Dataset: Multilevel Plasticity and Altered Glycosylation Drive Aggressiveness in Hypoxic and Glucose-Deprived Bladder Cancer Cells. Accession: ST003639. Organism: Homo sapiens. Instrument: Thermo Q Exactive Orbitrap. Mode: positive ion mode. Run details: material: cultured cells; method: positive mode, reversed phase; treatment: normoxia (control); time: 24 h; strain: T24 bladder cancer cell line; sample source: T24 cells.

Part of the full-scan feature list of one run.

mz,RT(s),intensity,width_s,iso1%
569.513,757,4.0e4,24,-
585.468,759,5.6e4,15,-
109.084,759,5.5e4,108,-
512.477,759,4.9e4,22,-
423.381,759,4.2e4,11,-
194.080,760,6.1e4,177,-
578.444,760,4.5e4,12,-
425.304,761,8.8e4,11,-
465.466,761,4.3e4,30,-
538.466,763,1.7e5,290,-
183.013,763,7.6e4,317,-
813.615,763,4.2e4,13,-
388.342,764,1.2e5,7,-
256.175,764,6.2e4,47,-
147.984,765,6.3e4,123,-
209.154,765,4.3e4,11,-
136.065,767,3.1e5,9,-
85.085,767,6.8e4,18,-
174.092,767,6.0e4,36,-
129.110,767,4.4e4,27,-
538.162,768,2.1e5,26,34
139.075,768,3.7e4,15,-
110.060,769,6.2e4,11,-
177.102,769,4.5e4,7,-
115.076,769,4.3e4,8,-
171.138,772,4.8e4,19,-
536.453,772,4.6e4,22,-
89.060,772,4.5e4,44,-
220.182,772,4.0e4,9,-
123.081,772,4.0e4,13,-
502.440,773,5.3e4,39,-
524.454,773,4.9e4,14,-
443.443,773,4.5e4,12,-
245.136,775,5.8e4,26,-
396.362,775,3.6e4,8,-
312.326,776,1.3e5,8,-
587.484,776,6.0e4,11,-
1047.891,776,5.7e4,40,-
121.065,776,5.7e4,90,-
594.475,776,5.1e4,39,-
148.112,776,4.7e4,44,-
154.123,776,4.5e4,34,-
136.065,778,3.2e5,11,-
834.592,778,9.7e4,16,-
121.101,778,6.5e4,217,-
105.070,778,5.4e4,31,-
135.980,779,3.5e5,19,-
130.164,779,4.0e4,14,-
130.198,779,3.9e4,28,-
136.038,780,2.1e5,8,-
579.458,780,1.9e5,321,-
175.081,780,3.7e4,9,-
532.511,782,4.7e4,19,-
184.005,783,8.3e4,311,-
176.135,783,5.7e4,98,-
560.452,783,4.1e4,23,-
807.570,784,1.1e5,85,-
308.279,784,6.4e4,100,-
603.457,784,6.0e4,15,-
455.425,784,5.7e4,50,-
514.466,784,5.7e4,115,-
270.279,784,5.3e4,34,-
487.451,784,4.8e4,9,-
177.102,784,4.3e4,15,-
251.047,786,5.4e4,39,-
180.064,786,5.2e4,19,-
546.523,786,5.2e4,38,-
606.525,786,4.9e4,14,-
442.347,786,4.5e4,18,-
585.468,786,4.4e4,8,-
744.588,786,3.6e4,7,-
273.167,787,1.5e5,80,-
136.037,788,1.8e5,9,-
164.126,788,4.6e4,13,-
216.175,790,4.9e4,97,-
110.060,790,4.4e4,15,-
314.146,790,4.4e4,24,-
155.107,790,3.9e4,15,-
134.060,791,4.7e4,9,-
149.060,791,4.4e4,22,-
136.032,792,1.1e5,18,-
174.091,792,6.3e4,66,-
315.253,792,5.2e4,58,-
148.112,792,4.2e4,5,-
744.551,792,3.7e4,12,-
538.518,794,1.7e5,20,39
520.510,794,1.2e5,31,-
136.034,794,9.9e4,22,-
123.055,794,6.5e4,199,-
773.585,794,6.1e4,205,-
512.476,794,5.0e4,16,-
421.365,794,3.7e4,9,-
164.107,795,4.9e4,31,-
178.032,795,3.8e4,19,-
672.504,796,1.5e5,15,37
465.428,796,5.2e4,61,-
570.525,796,4.2e4,24,-
1023.891,799,4.5e4,40,-
149.117,799,4.4e4,11,-
630.526,799,3.9e4,9,-
256.263,800,6.3e4,7,-
523.397,800,5.3e4,42,-
85.085,800,4.9e4,18,-
344.227,800,4.4e4,12,-
493.459,800,4.2e4,13,-
772.582,802,1.2e5,236,-
130.043,802,6.5e4,259,-
548.452,802,5.7e4,182,-
514.416,802,5.3e4,36,-
813.616,802,5.0e4,19,-
442.347,802,4.6e4,9,-
150.086,802,3.8e4,12,-
538.144,803,1.2e5,7,-
244.190,804,5.1e4,32,-
451.413,804,5.1e4,15,-
206.100,804,5.0e4,32,-
487.450,804,4.9e4,17,-
572.491,804,4.8e4,13,-
591.498,804,4.5e4,16,-
89.060,804,4.4e4,9,-
564.480,806,2.8e5,321,-
806.566,806,2.1e5,112,-
551.485,806,1.2e5,307,-
768.587,806,1.1e5,247,-
534.524,806,8.1e4,313,-
575.427,806,6.9e4,253,-
833.238,807,5.6e4,166,-
81.018,807,5.1e4,13,-
174.136,807,4.4e4,40,-
560.452,809,5.6e4,11,-
256.175,809,5.4e4,59,-
177.102,809,4.9e4,17,-
465.466,809,4.3e4,15,-
159.157,810,4.4e4,22,-
136.005,811,1.9e5,9,-
537.506,811,6.5e4,9,-
172.152,811,5.9e4,155,-
606.525,811,4.5e4,16,-
542.447,813,3.4e5,322,-
909.235,813,7.9e4,305,-
585.504,813,5.9e4,166,-
136.039,814,1.8e5,30,-
512.476,814,5.7e4,36,-
453.428,814,4.8e4,46,-
149.988,814,4.1e4,20,-
761.218,814,3.7e4,18,-
689.497,815,7.5e4,7,-
470.448,815,5.6e4,119,-
502.441,815,4.3e4,15,-
524.538,817,7.1e4,214,-
704.521,817,5.0e4,20,-
170.154,817,4.2e4,19,-
485.435,817,3.8e4,23,-
832.582,818,1.6e5,116,56
139.081,818,1.1e5,288,-
565.483,818,9.0e4,159,-
143.106,818,5.4e4,105,-
813.616,818,4.4e4,15,-
552.481,819,3.3e5,322,-
542.496,819,2.7e5,274,-
517.498,819,2.2e5,307,-
529.499,819,1.6e5,310,-
137.019,819,1.5e5,314,-
568.462,819,1.5e5,220,-
593.474,819,1.4e5,300,40
687.200,819,9.9e4,307,-
522.523,819,9.7e4,288,-
156.051,819,9.3e4,291,-
586.465,819,6.6e4,232,-
465.410,819,6.5e4,80,-
832.237,819,6.3e4,212,-
164.126,819,4.5e4,23,-
121.051,821,2.7e5,284,-
595.489,821,1.3e5,306,-
589.442,821,7.9e4,292,-
402.409,821,4.7e4,13,-
121.966,821,4.6e4,7,-
514.417,821,4.5e4,11,-
175.081,821,4.2e4,12,-
443.444,821,4.1e4,7,-
403.357,822,6.6e4,5,-
769.590,822,6.0e4,164,-
174.092,823,6.1e4,81,-
270.279,823,5.1e4,32,-
465.466,823,4.8e4,11,-
582.525,823,4.6e4,19,-
502.416,823,4.4e4,35,-
556.462,825,2.7e5,311,-
554.447,825,2.0e5,322,-
136.037,825,1.6e5,8,-
588.480,825,1.3e5,310,-
577.483,825,7.0e4,221,-
172.115,825,5.1e4,8,-
508.486,825,4.6e4,15,-
795.606,826,4.4e4,8,-
108.045,829,8.6e4,470,-
494.502,829,8.3e4,222,-
615.455,829,6.2e4,7,-
177.102,829,4.7e4,18,-
89.060,829,4.5e4,20,-
130.164,829,4.5e4,74,-
758.219,830,1.6e5,276,-
756.551,830,1.2e5,209,-
431.351,830,6.9e4,158,-
130.120,830,3.9e4,16,-
563.485,831,1.1e5,302,-
465.429,831,5.6e4,27,-
628.510,831,5.0e4,22,-
496.488,831,4.9e4,12,-
744.587,831,4.9e4,27,-
171.138,831,4.8e4,78,-
90.092,831,4.3e4,20,-
154.123,831,4.2e4,26,-
206.117,831,3.8e4,7,-
720.551,834,4.5e4,9,-
161.132,834,4.4e4,22,-
1039.925,835,5.0e4,19,-
149.060,835,4.8e4,11,-
129.110,835,4.5e4,49,-
130.123,837,1.1e5,174,-
90.075,837,5.0e4,9,-
164.107,837,4.7e4,22,-
763.592,837,4.4e4,14,-
244.191,838,5.2e4,15,-
688.197,838,4.9e4,55,-
115.076,838,3.8e4,16,-
532.514,840,5.2e4,34,-
589.500,840,4.1e4,7,-
606.525,841,4.8e4,22,-
794.603,844,9.3e4,158,-
565.499,844,7.1e4,137,-
109.084,844,5.0e4,54,-
175.081,844,4.9e4,8,-
105.070,844,4.8e4,24,-
412.394,844,4.4e4,20,-
134.060,844,4.2e4,16,-
85.085,845,5.2e4,22,-
148.112,845,4.9e4,40,-
451.413,848,4.3e4,22,-
702.211,849,8.0e4,5,-
518.501,849,7.4e4,204,-
754.535,849,5.2e4,48,-
150.043,849,4.8e4,44,-
150.086,849,3.7e4,32,-
496.487,849,3.7e4,12,-
419.315,850,1.1e5,50,-
546.523,850,5.4e4,129,-
455.444,850,5.2e4,27,-
594.475,850,4.2e4,9,-
442.347,850,3.9e4,8,-
136.016,852,3.5e5,28,-
505.497,852,2.3e5,307,-
553.499,852,8.3e4,170,-
251.047,852,5.0e4,27,-
149.060,852,4.2e4,12,-
135.117,852,3.8e4,15,-
577.498,853,5.7e4,69,-
600.516,853,4.7e4,20,-
630.526,853,4.4e4,17,-
761.218,854,4.2e4,35,-
136.005,856,2.4e5,30,-
555.499,856,1.1e5,236,-
136.035,856,5.7e4,13,-
139.075,856,5.1e4,19,-
443.444,856,4.3e4,32,-
604.511,857,7.1e4,230,-
570.526,857,5.3e4,82,-
512.476,857,4.6e4,13,-
455.425,857,4.6e4,15,-
172.115,857,4.4e4,20,-
164.107,857,3.9e4,20,-
185.114,857,3.8e4,15,-
757.554,858,5.5e4,102,-
121.065,858,5.5e4,101,-
244.191,858,5.2e4,13,-
701.557,858,5.1e4,42,-
603.457,858,4.5e4,26,-
124.076,858,4.4e4,13,-
130.199,858,4.3e4,34,-
1038.911,858,4.2e4,13,-
561.411,858,3.8e4,16,-
456.362,860,4.7e4,57,-
605.473,861,7.5e4,292,-
216.175,861,5.0e4,35,-
572.491,862,4.4e4,17,-
548.538,864,6.0e4,102,-
578.496,865,2.3e5,275,34
120.102,865,2.0e5,216,-
575.485,865,8.0e4,314,-
587.484,865,6.1e4,89,-
618.525,865,5.4e4,32,-
465.428,865,4.8e4,9,-
148.112,865,4.7e4,15,-
589.500,865,4.6e4,13,-
509.457,865,4.3e4,8,-
114.111,866,9.3e4,340,-
780.551,866,9.0e4,78,-
110.060,866,5.7e4,67,-
642.493,868,9.1e4,7,-
602.495,868,8.2e4,259,-
149.060,868,4.8e4,55,-
582.525,868,4.8e4,20,-
813.616,868,4.8e4,11,-
135.013,868,4.3e4,9,-
315.253,868,4.2e4,34,-
530.497,869,1.6e5,272,-
590.496,869,1.4e5,276,-
150.043,869,4.8e4,71,-
556.511,870,2.1e5,217,32
577.442,870,1.3e5,309,-
412.394,870,5.3e4,34,-
136.028,872,3.0e5,5,-
493.498,872,2.1e5,307,-
597.504,872,8.0e4,233,-
640.534,872,5.5e4,5,-
209.154,872,5.2e4,109,-
1035.891,872,4.8e4,40,-
184.073,872,4.7e4,12,-
220.182,872,4.2e4,16,-
186.222,872,3.8e4,15,-
566.496,873,3.2e5,275,-
558.478,873,2.2e5,239,-
498.478,873,1.5e5,300,-
744.551,873,1.2e5,103,-
553.483,873,1.0e5,324,-
479.444,873,5.3e4,75,-
485.435,873,4.6e4,27,-
1025.907,873,4.4e4,20,-
85.085,873,4.3e4,15,-
570.477,874,1.2e5,146,-
718.536,874,1.1e5,125,-
596.508,874,7.8e4,12,-
508.510,874,7.0e4,224,-
308.279,874,5.0e4,66,-
781.555,874,5.0e4,30,-
136.007,877,1.3e5,20,-
543.515,877,7.2e4,170,-
164.107,877,4.1e4,8,-
149.988,877,3.9e4,17,-
686.200,879,2.2e5,309,-
136.038,879,2.1e5,15,-
760.218,879,8.2e4,216,-
1037.908,879,5.6e4,94,-
795.606,879,5.2e4,86,-
616.510,879,5.0e4,151,-
161.132,879,4.8e4,19,-
189.110,879,4.6e4,16,-
206.100,879,4.3e4,15,-
763.592,879,4.3e4,18,-
172.115,879,4.2e4,16,-
568.511,880,1.7e5,210,-
583.489,880,1.2e5,294,-
519.513,880,1.2e5,199,-
531.515,880,1.2e5,197,-
719.540,880,6.5e4,81,-
480.485,880,6.3e4,199,-
578.444,880,5.6e4,13,-
291.253,880,5.3e4,23,-
591.498,880,4.9e4,86,-
90.075,880,4.1e4,9,-
136.026,881,3.2e5,16,-
680.511,881,5.6e4,47,-
170.173,881,5.2e4,88,-
105.070,881,5.0e4,58,-
135.117,881,3.8e4,24,-
451.413,881,3.7e4,26,-
541.500,883,1.1e5,208,-
592.511,883,9.5e4,216,-
560.494,883,8.2e4,187,-
112.051,883,7.2e4,237,-
618.526,883,5.5e4,20,-
455.443,883,5.2e4,11,-
759.220,884,1.1e5,291,-
594.475,884,5.3e4,65,-
512.476,884,4.9e4,53,-
577.499,884,4.9e4,20,-
176.135,884,4.5e4,19,-
465.429,884,4.2e4,13,-
174.120,884,4.0e4,11,-
89.060,884,3.9e4,11,-
270.279,885,5.2e4,84,-
114.084,885,4.8e4,7,-
159.157,885,4.1e4,13,-
151.037,885,3.9e4,26,-
220.182,885,3.6e4,9,-
130.150,887,5.3e4,8,-
836.613,887,4.5e4,13,-
130.168,888,5.3e4,5,-
791.575,888,5.1e4,55,-
129.110,888,4.3e4,20,-
137.132,888,4.1e4,13,-
139.075,889,3.4e4,16,-
679.508,891,2.0e5,66,-
488.395,891,6.8e4,5,-
523.397,891,4.4e4,13,-
136.065,892,3.3e5,20,-
172.152,892,4.7e4,47,-
161.132,892,4.0e4,19,-
90.092,892,3.9e4,7,-
507.442,892,3.3e4,9,-
